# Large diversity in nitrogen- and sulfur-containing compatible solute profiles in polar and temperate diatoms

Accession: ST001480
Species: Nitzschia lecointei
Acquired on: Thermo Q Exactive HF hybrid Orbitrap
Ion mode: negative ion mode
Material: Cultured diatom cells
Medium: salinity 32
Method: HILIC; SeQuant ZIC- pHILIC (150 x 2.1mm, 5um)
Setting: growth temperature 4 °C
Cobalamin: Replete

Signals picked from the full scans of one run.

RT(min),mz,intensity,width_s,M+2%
19.63,176.932,1.3e5,17,-
19.63,157.011,1.1e5,5,-
19.64,88.003,1.6e5,39,-
19.64,87.019,1.6e5,47,-
19.64,133.059,1.1e5,7,-
19.64,100.003,8.8e4,6,-
19.66,156.056,1.1e5,5,-
19.66,457.265,9.5e4,6,-
19.67,130.040,7.5e5,7,-
19.67,118.040,7.4e5,7,-
19.67,121.051,7.1e5,23,-
19.67,157.051,6.5e5,7,-
19.67,150.066,5.8e5,10,-
19.67,133.051,5.5e5,7,-
19.67,90.009,5.4e5,7,-
19.67,162.067,4.7e5,7,-
19.67,119.024,4.2e5,7,-
19.67,133.040,3.9e5,6,-
19.67,186.078,3.9e5,7,-
19.67,173.046,3.7e5,5,-
19.67,144.056,3.5e5,7,-
19.67,89.013,3.2e5,5,-
19.67,150.030,2.2e5,21,-
19.67,216.089,2.1e5,9,-
19.67,108.039,2.1e5,8,-
19.67,96.056,1.8e5,21,-
19.67,188.057,1.7e5,7,-
19.67,135.030,1.5e5,6,-
19.67,204.089,1.5e5,4,-
19.67,210.078,1.4e5,7,-
19.67,147.030,1.4e5,5,-
19.67,185.083,1.4e5,7,-
19.67,151.051,1.4e5,6,-
19.67,135.019,1.2e5,7,-
19.67,177.041,1.1e5,7,-
19.67,191.093,1.1e5,5,-
19.69,135.055,2.7e5,6,-
19.69,139.050,2.0e5,16,-
19.69,191.057,1.4e5,13,-
19.70,142.040,1.5e5,15,-
19.72,93.008,4.2e5,10,-
19.72,84.019,2.4e5,10,-
19.72,61.010,2.2e5,18,-
19.72,120.019,2.0e5,26,-
19.72,134.071,1.9e5,7,-
19.72,72.008,1.7e5,8,-
19.72,146.054,1.4e5,10,-
19.72,104.024,1.4e5,10,-
19.72,161.083,1.3e5,22,-
19.72,203.094,1.3e5,5,-
19.72,179.057,1.1e5,6,-
19.72,165.078,1.0e5,11,-
19.72,206.163,7.9e4,7,-
19.73,171.012,1.6e5,80,-
19.73,141.001,1.6e5,9,-
19.75,118.941,1.5e5,28,-
19.75,98.035,1.2e5,10,-
19.77,227.475,2.1e5,12,-
19.78,72.992,1.5e5,7,-
19.78,137.940,9.9e4,10,-
19.80,166.054,1.4e5,7,-
19.80,174.974,8.4e4,9,-
19.84,61.017,4.5e5,22,-
19.84,256.947,7.6e4,6,-
19.88,61.002,3.3e5,11,-
19.88,60.974,1.8e5,14,-
19.89,60.869,6.7e5,9,-
19.89,165.040,1.1e5,11,-
19.91,60.980,5.9e5,4,-
19.91,105.935,9.5e4,11,-
19.94,184.062,2.2e5,11,-
19.94,76.003,1.9e5,8,-
19.94,72.992,1.9e5,7,-
19.94,135.030,1.6e5,10,-
19.94,280.906,1.4e5,24,-
19.94,73.028,1.4e5,22,-
19.94,76.987,1.3e5,13,-
19.95,191.057,1.6e5,13,-
19.95,107.037,1.5e5,15,-
19.95,204.089,1.2e5,20,-
19.95,246.930,1.1e5,7,-
19.95,232.084,1.1e5,7,-
19.95,138.019,8.4e4,7,-
19.97,60.869,6.8e5,7,-
19.97,227.479,2.0e5,35,-
19.97,87.044,8.6e4,7,-
19.98,65.997,6.9e5,9,-
19.98,107.024,6.8e5,17,-
19.98,82.040,6.3e5,12,-
19.98,147.067,4.9e5,8,-
19.98,149.046,4.9e5,8,-
19.98,177.078,4.2e5,7,-
19.98,190.073,3.8e5,10,-
19.98,137.035,3.5e5,12,-
19.98,146.035,3.5e5,8,-
19.98,198.078,3.4e5,6,-
19.98,172.062,3.3e5,17,-
19.98,133.040,3.2e5,9,-
19.98,138.030,2.9e5,29,-
19.98,140.046,2.9e5,33,-
19.98,134.071,2.7e5,11,-
19.98,123.019,2.6e5,13,-
19.98,116.024,2.6e5,17,-
19.98,96.056,2.6e5,16,-
19.98,69.008,2.5e5,20,-
19.98,216.089,2.4e5,22,-
19.98,201.078,2.4e5,23,-
19.98,161.083,2.1e5,6,-
19.98,150.030,2.1e5,22,-
19.98,178.062,2.0e5,14,-
19.98,127.050,2.0e5,42,-
19.98,164.082,1.8e5,10,-
19.98,193.073,1.8e5,20,-
19.98,225.089,1.7e5,7,-
19.98,151.050,1.7e5,12,-
19.98,203.093,1.6e5,13,-
19.98,147.030,1.6e5,15,-
19.98,119.060,1.5e5,25,-
19.98,156.056,1.5e5,15,-
19.98,115.029,1.5e5,12,-
19.98,200.058,1.3e5,5,-
19.98,200.094,1.3e5,6,-
19.98,199.062,1.2e5,8,-
20.00,171.067,7.1e5,7,-
20.00,90.009,5.8e5,5,-
20.00,93.008,3.5e5,9,-
20.00,185.083,1.6e5,6,-
20.00,115.075,1.3e5,29,-
20.02,66.009,7.6e5,8,-
20.02,61.011,1.9e5,14,-
20.02,160.062,1.7e5,10,-
20.02,72.008,1.5e5,64,-
20.03,108.019,5.1e5,13,-
20.03,125.035,4.4e5,16,-
20.03,152.046,3.4e5,14,-
20.03,61.004,2.5e5,17,-
20.03,84.008,1.8e5,30,-
20.03,98.035,1.5e5,14,-
20.03,182.057,1.4e5,13,-
20.03,115.050,1.1e5,17,-
20.06,61.115,7.1e5,27,-
20.08,191.093,1.8e5,16,-
20.08,118.941,1.7e5,8,-
20.08,128.034,1.3e5,9,-
20.09,60.967,6.5e5,9,-
20.09,61.017,3.2e5,23,-
20.09,162.078,1.1e5,17,-
20.11,165.019,1.6e5,66,-
20.11,166.054,1.1e5,17,-
20.12,67.029,2.4e5,19,-
20.12,61.998,2.3e5,7,-
20.12,94.029,2.1e5,39,-
20.12,141.001,1.1e5,14,-
20.12,89.023,9.6e4,12,-
20.14,157.051,6.4e5,7,-
20.14,61.027,2.5e5,7,-
20.14,228.089,1.7e5,27,-
20.14,213.088,1.1e5,5,-
20.14,114.935,9.8e4,10,-
20.16,117.018,2.0e5,25,-
20.17,61.004,2.1e5,15,-
20.22,227.474,2.0e5,25,-
20.22,61.009,1.7e5,32,-
20.22,256.947,1.3e5,6,-
20.23,107.024,7.0e5,5,-
20.23,188.057,1.7e5,10,-
20.23,184.062,1.4e5,10,-
20.23,205.073,1.4e5,22,-
20.23,143.107,1.0e5,12,-
20.23,87.044,9.5e4,7,-
20.23,192.972,9.2e4,8,-
20.25,61.027,3.2e5,28,-
20.25,210.078,1.2e5,18,-
20.27,135.944,1.4e5,15,-
20.28,64.000,1.7e5,9,-
20.28,60.978,1.7e5,10,-
20.30,140.965,4.0e5,129,-
20.30,190.974,2.5e5,107,-
20.31,60.957,2.1e5,5,-
20.31,246.930,1.2e5,7,-
20.31,253.903,1.1e5,6,-
20.34,61.004,2.9e5,16,-
20.36,73.028,1.6e5,9,-
20.36,91.021,1.5e5,34,-
20.36,230.967,8.9e4,8,-
20.37,256.947,1.5e5,14,-
20.37,156.056,1.1e5,14,-
20.39,69.008,2.9e5,8,-
20.39,165.078,1.7e5,9,-
20.39,108.056,1.7e5,17,-
20.39,88.003,1.2e5,13,-
20.39,126.019,9.9e4,9,-
20.41,214.933,1.3e5,26,-
20.42,101.060,9.4e4,14,-
20.44,110.035,7.5e5,12,-
20.44,65.997,6.7e5,9,-
20.44,124.051,6.2e5,19,-
20.44,132.983,5.8e5,138,-
20.44,108.019,5.7e5,12,-
20.44,138.066,4.1e5,4,-
20.44,61.027,2.9e5,13,-
20.44,191.057,2.7e5,18,-
20.44,113.035,2.6e5,12,-
20.44,178.062,2.2e5,23,-
20.44,84.019,2.0e5,10,-
20.44,98.035,1.9e5,21,-
20.44,160.062,1.9e5,9,-
20.44,72.992,1.8e5,37,-
20.44,76.987,1.8e5,13,-
20.44,193.073,1.7e5,22,-
20.44,112.039,1.7e5,11,-
20.44,164.082,1.6e5,9,-
20.44,188.057,1.4e5,7,-
20.44,100.003,1.3e5,15,-
20.44,118.941,1.2e5,4,-
20.45,154.062,1.0e5,7,-
20.47,112.998,1.5e5,57,-
20.49,176.932,1.2e5,22,-
20.50,60.869,5.9e5,12,-
20.50,115.039,1.5e5,26,-
20.50,265.910,1.1e5,7,-
20.52,174.067,1.5e5,24,-
20.53,238.949,2.0e5,98,-
20.53,143.107,1.3e5,11,-
20.53,232.924,1.2e5,9,-
20.55,166.054,1.4e5,5,-
20.56,134.981,2.5e5,36,-
20.56,228.089,1.5e5,11,-
20.56,179.057,1.5e5,9,-
20.56,108.039,1.4e5,30,-
20.60,92.049,2.6e5,79,-
20.60,213.074,1.9e5,9,-
20.60,174.974,1.2e5,7,-
20.61,61.027,3.3e5,12,-
20.61,214.080,2.5e5,39,-
20.61,60.957,2.5e5,9,-
20.61,210.078,1.8e5,30,-
20.61,135.030,1.3e5,7,-
20.61,94.992,1.2e5,9,-
20.61,101.060,1.2e5,9,-
20.61,96.969,1.1e5,8,-
20.63,60.967,4.6e5,4,-
20.63,230.967,1.1e5,8,-
20.64,158.046,1.1e5,8,-
20.66,61.115,7.2e5,38,-
20.66,60.869,7.0e5,6,-
20.66,157.015,6.5e5,712,-
20.66,115.003,9.0e4,5,-
20.67,60.967,5.3e5,4,-
20.69,158.035,1.4e5,9,-
20.69,280.906,1.2e5,39,-
20.71,107.043,5.6e5,4,-
20.71,111.055,4.6e5,5,-
20.71,149.046,4.4e5,4,-
20.71,108.019,3.9e5,17,-
20.71,206.952,2.6e5,84,-
20.71,134.071,2.2e5,3,-
20.71,165.078,1.7e5,23,-
20.71,183.067,1.2e5,8,-
20.71,161.083,1.1e5,27,-
20.72,61.010,1.9e5,7,-
20.72,98.035,1.2e5,9,-
20.72,206.163,1.2e5,14,-
20.75,230.967,1.1e5,8,-
20.75,192.972,9.1e4,6,-
20.75,214.933,8.5e4,7,-
20.77,60.947,4.1e5,50,-
20.77,116.927,3.0e5,63,-
20.77,227.477,1.5e5,5,-
20.77,222.915,1.5e5,4,-
20.78,110.024,1.6e5,39,-
20.78,150.958,8.0e4,7,-
20.82,141.001,1.4e5,26,-
20.82,193.073,1.4e5,6,-
20.82,107.037,1.4e5,12,-
20.83,128.034,1.8e5,18,-
20.83,60.973,1.5e5,24,-
20.85,118.941,1.2e5,6,-
20.85,214.077,1.0e5,6,-
20.86,213.074,1.7e5,8,-
20.86,84.019,1.7e5,20,-
20.86,174.067,1.5e5,7,-
20.86,164.082,1.4e5,20,-
20.86,89.023,1.2e5,20,-
20.86,176.046,1.1e5,7,-
20.88,61.998,2.1e5,10,-
20.89,76.990,3.8e5,37,-
20.89,114.055,1.2e5,12,-
20.89,180.078,9.8e4,7,-
20.91,148.961,5.2e5,143,-
20.91,143.107,1.7e5,28,-
20.91,133.059,1.7e5,13,-
20.91,148.952,9.5e4,8,-
20.92,60.957,2.6e5,12,-
20.92,222.915,1.3e5,7,-
20.94,69.008,2.8e5,12,-
20.94,94.004,2.7e5,8,-
20.94,135.030,2.1e5,18,-
20.94,160.062,1.3e5,7,-
20.94,112.039,1.2e5,13,-
20.94,154.061,1.1e5,9,-
20.94,228.070,1.0e5,5,-
20.96,61.027,3.1e5,42,-
20.96,265.910,9.1e4,8,-
20.97,100.039,1.8e5,42,-
20.99,96.056,1.8e5,33,-
20.99,73.028,1.3e5,7,-
20.99,225.089,1.1e5,7,-
21.00,60.967,6.0e5,14,-
21.00,227.473,2.1e5,16,-
21.00,214.933,1.3e5,9,-
21.00,114.935,1.2e5,27,-
21.02,61.036,3.4e5,9,-
21.02,94.992,1.2e5,7,-
21.03,119.060,1.7e5,10,-
21.03,102.055,1.2e5,17,-
21.03,115.029,9.2e4,9,-
21.05,115.075,1.5e5,48,-
21.05,135.944,1.3e5,11,-
21.08,180.958,2.6e5,45,-
21.08,188.954,2.4e5,33,-
21.08,60.974,1.6e5,16,-
21.08,96.969,1.2e5,16,-
21.08,87.044,8.0e4,8,-
21.10,133.984,2.2e5,19,-
21.13,280.906,1.5e5,30,-
21.14,172.976,3.6e5,40,-
21.14,157.123,2.0e5,39,-
21.14,99.008,9.6e4,7,-
21.16,111.055,4.0e5,11,-
21.16,107.037,1.5e5,16,-
21.16,73.028,1.4e5,6,-
21.17,159.067,6.9e5,29,-
21.17,107.043,6.3e5,16,-
21.17,152.046,4.9e5,7,-
21.17,149.046,4.3e5,9,-
21.17,173.083,2.9e5,16,-
21.17,94.004,2.9e5,7,-
21.17,134.071,2.4e5,12,-
21.17,178.062,2.0e5,6,-
21.17,176.046,2.0e5,5,-
21.17,160.062,1.9e5,10,-
21.17,135.030,1.7e5,16,-
21.17,232.084,1.6e5,8,-
21.17,79.029,1.5e5,7,-
21.17,177.041,1.4e5,7,-
21.17,171.011,1.4e5,35,-
21.17,168.041,1.3e5,8,-
21.17,115.014,1.3e5,9,-
21.17,141.030,1.3e5,10,-
21.17,100.003,1.3e5,36,-
21.17,115.029,1.2e5,7,-
21.17,176.057,9.8e4,8,-
21.19,184.062,1.7e5,13,-
21.19,135.019,1.2e5,6,-
21.19,101.060,1.1e5,8,-
21.20,228.089,2.1e5,30,-
21.20,98.035,1.8e5,9,-
21.20,183.067,1.6e5,27,-
21.20,151.062,1.5e5,14,-
21.20,203.057,1.3e5,10,-
21.20,191.093,1.2e5,6,-
21.20,210.078,9.9e4,12,-
21.22,138.019,1.0e5,10,-
21.24,60.869,6.9e5,10,-
21.24,61.004,2.2e5,12,-
21.24,94.992,1.6e5,7,-
21.24,157.012,1.3e5,7,-
21.24,168.077,8.2e4,9,-
21.24,174.974,7.6e4,11,-
21.25,200.094,1.5e5,9,-
21.27,165.041,1.2e5,13,-
21.27,99.008,7.9e4,7,-
21.28,227.475,2.2e5,29,-
21.28,61.009,1.5e5,15,-
21.30,246.930,1.3e5,6,-
21.30,222.930,1.2e5,18,-
21.31,164.082,1.9e5,17,-
21.31,119.060,1.6e5,26,-
21.31,190.062,8.9e4,9,-
21.33,89.023,1.5e5,12,-
21.33,146.054,1.1e5,12,-
21.33,174.078,1.0e5,12,-
21.36,214.081,1.8e5,20,-
21.36,126.030,1.4e5,8,-
21.36,135.067,1.2e5,10,-
21.38,115.075,1.5e5,21,-
21.39,329.206,7.5e5,45,-
21.39,60.869,6.0e5,11,-
21.39,272.925,1.9e5,22,-
21.39,160.062,1.5e5,16,-
21.41,61.115,5.9e5,12,-
21.41,132.983,5.4e5,14,-
21.41,118.941,1.7e5,6,-
21.41,61.010,1.4e5,4,-
21.41,102.055,9.7e4,13,-
21.42,227.471,1.9e5,7,-
21.42,91.021,1.5e5,22,-
21.44,157.051,6.9e5,25,-
21.44,189.078,4.9e5,9,-
